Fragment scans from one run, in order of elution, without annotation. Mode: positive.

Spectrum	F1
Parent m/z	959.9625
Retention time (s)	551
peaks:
158.963	100
117.892	47
226.952	46
366.894	44
474.877	43
230.937	42
622.492	41
291.192	40
358.891	40
352.898	39
368.035	39
265.958	38
332.260	38
407.160	38
$$$$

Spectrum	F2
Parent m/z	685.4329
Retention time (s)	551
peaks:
685.437	100
430.911	90
625.918	83
201.074	75
284.268	75
226.950	68
231.143	65
435.762	62
557.508	62
585.656	62
342.010	61
167.047	59
237.106	58
240.104	58
$$$$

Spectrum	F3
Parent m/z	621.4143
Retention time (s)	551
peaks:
621.414	100
601.677	31
317.064	30
226.954	25
379.060	25
435.189	24
254.255	23
309.341	23
317.094	23
399.295	22
334.075	22
356.403	22
200.857	21
185.041	20
$$$$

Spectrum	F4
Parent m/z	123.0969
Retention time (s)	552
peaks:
107.070	100
106.067	40
108.074	24
109.902	19
$$$$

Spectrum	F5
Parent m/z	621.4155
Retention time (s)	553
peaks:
602.338	100
317.052	79
309.320	73
435.172	71
311.298	65
226.950	64
269.243	62
332.136	62
402.247	61
531.111	61
601.347	61
204.000	59
393.209	59
619.531	59
$$$$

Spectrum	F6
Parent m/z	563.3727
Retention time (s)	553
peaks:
561.398	100
563.376	100
542.620	52
158.961	47
226.957	42
290.920	42
162.921	40
378.390	38
284.291	36
542.970	35
371.150	34
497.272	31
282.291	30
529.420	30
$$$$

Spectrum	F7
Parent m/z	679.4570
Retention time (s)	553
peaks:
226.953	100
677.479	59
368.283	47
171.061	44
283.262	40
227.962	39
516.739	38
213.103	37
297.275	36
305.155	36
529.388	36
158.962	35
676.578	35
309.261	34
$$$$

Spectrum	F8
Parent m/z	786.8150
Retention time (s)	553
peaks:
158.961	100
226.950	74
707.558	42
379.827	42
476.813	41
107.970	40
149.058	40
378.928	40
283.252	36
308.879	36
311.020	34
210.984	33
478.309	32
517.322	32
$$$$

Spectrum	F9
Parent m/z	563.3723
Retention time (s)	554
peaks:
226.951	100
495.280	61
158.958	53
299.317	53
129.982	51
561.320	51
281.293	48
282.284	45
262.867	37
466.864	36
560.524	36
378.219	35
353.148	26
561.397	11
$$$$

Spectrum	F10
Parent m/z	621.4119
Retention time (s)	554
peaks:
251.003	100
268.861	100
619.409	100
524.226	96
315.066	93
321.147	93
449.226	91
594.964	85
158.969	78
263.003	78
306.895	78
474.893	78
618.480	76
200.947	74
$$$$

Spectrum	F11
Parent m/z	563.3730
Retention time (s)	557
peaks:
563.379	100
158.962	64
281.292	50
331.201	36
309.835	31
497.191	28
560.396	28
253.126	27
238.923	26
506.326	26
332.201	24
473.848	23
561.387	23
254.877	19
$$$$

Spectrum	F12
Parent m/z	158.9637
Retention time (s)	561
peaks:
98.963	100
143.074	49
146.087	37
145.080	35
114.945	23
$$$$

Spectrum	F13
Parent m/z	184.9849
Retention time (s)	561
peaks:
126.970	100
116.971	84
114.955	81
182.099	72
111.889	66
132.076	56
132.962	51
130.957	49
101.953	48
170.101	47
118.966	45
129.019	41
137.961	38
148.961	38
$$$$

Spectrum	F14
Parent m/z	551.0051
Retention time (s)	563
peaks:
115.964	100
411.157	62
221.111	58
338.873	58
220.951	55
497.497	55
249.935	54
441.497	51
304.908	48
326.804	47
389.935	47
166.943	46
168.940	45
297.138	45
$$$$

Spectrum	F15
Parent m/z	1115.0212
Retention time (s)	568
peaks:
194.034	100
196.036	76
195.038	26
192.009	17
899.909	17
158.962	15
730.693	14
851.006	13
966.468	13
207.039	12
212.000	12
299.931	12
174.009	11
197.036	11
$$$$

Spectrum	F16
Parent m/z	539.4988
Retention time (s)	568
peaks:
368.115	100
339.980	98
404.477	98
450.797	98
452.001	90
525.936	90
262.113	88
348.998	83
533.572	83
367.317	81
471.024	81
232.917	80
319.932	80
418.311	80
$$$$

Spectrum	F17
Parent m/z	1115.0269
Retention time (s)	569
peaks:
194.033	100
196.032	56
204.029	21
185.789	16
195.031	14
194.072	13
282.154	11
591.416	11
176.978	11
122.113	11
192.019	11
978.609	11
982.011	11
193.842	10
$$$$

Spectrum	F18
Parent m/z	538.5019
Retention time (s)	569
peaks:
250.014	100
230.064	87
451.498	85
438.742	82
446.804	82
191.081	81
380.331	81
98.987	74
266.929	74
243.964	73
357.782	73
450.754	71
509.915	69
462.107	68
$$$$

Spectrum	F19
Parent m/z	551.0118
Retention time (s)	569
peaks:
115.959	100
433.281	52
390.707	51
359.399	49
369.361	48
299.934	45
207.022	44
401.764	43
133.967	42
198.940	41
118.960	40
182.954	40
409.299	40
411.303	40
$$$$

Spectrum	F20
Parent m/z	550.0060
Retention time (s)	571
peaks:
400.480	100
327.830	91
360.215	85
391.947	83
133.972	79
331.969	77
523.932	77
434.309	76
396.253	74
473.757	74
451.118	71
115.962	65
252.813	65
534.000	65
$$$$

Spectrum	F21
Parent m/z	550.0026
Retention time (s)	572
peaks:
115.959	100
485.710	35
131.979	34
379.757	31
512.728	31
372.254	30
102.937	28
409.835	27
541.907	27
117.963	26
133.976	26
379.819	25
453.950	25
113.968	24
$$$$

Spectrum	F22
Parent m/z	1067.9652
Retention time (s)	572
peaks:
164.983	100
1067.971	78
174.978	65
1001.934	46
151.001	45
754.606	44
146.972	43
133.972	42
740.815	42
858.267	41
861.314	41
985.933	41
983.914	38
921.990	37
$$$$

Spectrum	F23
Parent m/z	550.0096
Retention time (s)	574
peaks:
115.958	100
388.765	53
117.985	50
483.253	49
163.172	46
317.920	46
477.747	46
346.837	45
185.057	44
184.957	43
348.756	42
431.935	42
490.279	40
390.415	39
$$$$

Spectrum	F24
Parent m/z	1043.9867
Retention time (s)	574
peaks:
122.998	100
120.980	68
874.100	52
288.920	51
542.913	50
824.987	36
124.998	33
148.979	33
129.051	29
141.988	29
943.987	29
789.600	25
846.524	25
962.462	24
$$$$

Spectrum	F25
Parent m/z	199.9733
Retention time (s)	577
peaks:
131.970	100
106.993	92
122.943	67
128.949	58
159.117	53
146.961	50
112.954	49
135.946	43
158.964	43
192.978	43
148.975	41
138.947	40
121.950	39
183.085	39
$$$$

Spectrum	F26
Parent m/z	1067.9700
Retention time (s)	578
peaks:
164.979	100
1067.960	85
174.983	68
166.981	49
130.007	47
150.999	47
165.996	40
602.679	39
482.710	38
151.993	36
718.622	35
429.783	34
941.498	34
122.956	33
$$$$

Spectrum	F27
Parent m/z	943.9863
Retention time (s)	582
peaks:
943.993	100
732.556	33
754.732	33
619.719	28
800.854	27
223.093	25
825.874	25
822.035	25
788.550	24
895.556	24
693.712	22
875.584	22
934.391	18
652.364	15
$$$$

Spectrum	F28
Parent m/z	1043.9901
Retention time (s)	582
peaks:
123.000	100
120.980	63
124.993	49
153.006	48
141.012	46
723.577	45
805.101	43
194.036	40
946.084	39
140.996	38
459.134	36
828.914	35
107.970	34
847.387	33
$$$$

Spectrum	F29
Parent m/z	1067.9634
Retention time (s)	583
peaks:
164.987	100
558.767	61
166.981	60
174.976	55
301.857	54
770.623	51
132.959	49
151.004	49
482.759	48
804.107	46
148.854	45
823.114	45
727.689	44
872.154	44
$$$$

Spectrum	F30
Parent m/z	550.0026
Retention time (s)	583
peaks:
115.964	100
407.332	49
454.964	44
250.924	43
338.961	41
450.281	41
460.265	41
184.951	40
133.974	36
340.920	36
376.861	36
424.095	36
525.931	35
113.964	34
$$$$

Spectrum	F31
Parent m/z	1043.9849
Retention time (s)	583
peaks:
122.998	100
124.998	27
754.666	25
891.052	25
151.003	23
909.313	21
223.098	20
174.009	18
122.979	18
426.821	16
902.005	16
922.000	16
824.004	15
869.957	15
$$$$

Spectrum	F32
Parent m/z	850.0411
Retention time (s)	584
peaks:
807.987	100
675.988	82
710.604	55
582.731	53
809.004	52
554.255	51
183.954	48
504.773	46
672.612	37
808.045	32
441.447	30
236.759	28
714.951	26
563.955	25
$$$$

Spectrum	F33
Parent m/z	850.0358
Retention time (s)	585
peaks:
807.996	100
525.397	57
809.965	51
694.032	48
560.717	44
693.964	41
743.613	41
431.956	39
655.957	39
618.649	36
654.688	36
711.092	36
602.205	33
581.645	32
$$$$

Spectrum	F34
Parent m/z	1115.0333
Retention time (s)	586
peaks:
194.034	100
196.033	26
195.033	21
178.026	14
197.032	13
192.005	13
793.733	13
193.078	12
695.548	12
675.630	12
177.034	12
202.012	12
195.993	11
175.855	11
$$$$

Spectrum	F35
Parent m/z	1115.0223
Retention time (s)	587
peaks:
194.035	100
196.033	52
192.016	26
146.857	18
186.892	16
188.006	16
204.037	16
195.035	16
95.124	15
135.960	14
176.039	14
232.929	14
149.007	13
1071.706	13
$$$$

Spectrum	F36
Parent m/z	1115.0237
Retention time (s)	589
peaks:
194.038	100
196.036	54
750.626	23
371.855	22
921.863	21
195.038	20
151.008	20
823.644	16
952.448	16
206.029	16
483.953	15
832.981	15
204.011	14
985.968	13
$$$$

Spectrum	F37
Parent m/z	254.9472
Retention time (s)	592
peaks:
168.924	100
198.926	57
141.954	44
183.915	40
114.950	36
138.961	35
187.919	35
195.906	35
150.964	34
186.927	34
132.098	30
177.909	29
148.168	28
132.903	21
$$$$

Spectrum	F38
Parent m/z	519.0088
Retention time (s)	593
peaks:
378.312	100
341.137	89
440.749	69
324.243	67
332.074	67
483.773	66
389.786	59
437.754	59
461.034	58
127.957	55
230.094	55
164.867	53
338.822	52
454.934	52
$$$$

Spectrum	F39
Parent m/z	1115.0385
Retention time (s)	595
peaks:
194.037	100
196.035	30
195.027	14
178.026	14
922.008	13
197.026	13
253.738	13
1011.917	12
192.020	12
176.021	12
104.054	11
188.787	10
754.677	10
1038.843	9
$$$$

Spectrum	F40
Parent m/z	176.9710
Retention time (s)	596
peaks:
156.960	100
106.996	39
97.968	21
105.065	9
$$$$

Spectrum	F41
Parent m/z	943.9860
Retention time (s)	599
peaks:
943.995	100
641.605	32
442.477	27
437.963	23
694.567	23
370.805	22
249.074	21
686.122	19
176.066	19
331.176	19
726.670	18
464.194	17
685.574	17
800.590	17
$$$$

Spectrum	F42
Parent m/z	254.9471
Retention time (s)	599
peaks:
165.902	100
183.913	90
152.952	48
171.962	46
201.920	44
107.079	42
132.069	39
149.895	38
168.920	37
167.921	36
193.928	35
198.938	35
102.020	34
160.907	34
$$$$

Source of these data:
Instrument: maXis
Preparation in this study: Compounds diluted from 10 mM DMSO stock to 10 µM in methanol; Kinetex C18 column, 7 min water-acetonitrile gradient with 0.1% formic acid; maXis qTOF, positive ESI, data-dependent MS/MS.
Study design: Spectral library of NIH Natural Product Library compounds, each acquired as a single pure compound at 10 µM in methanol by LC-MS/MS. There is no biological comparison; the runs serve as reference spectra.
Method: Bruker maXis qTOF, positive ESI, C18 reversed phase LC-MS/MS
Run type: standard
Material: natural product library compound MLS000728598
Study: NIH Natural Products Library
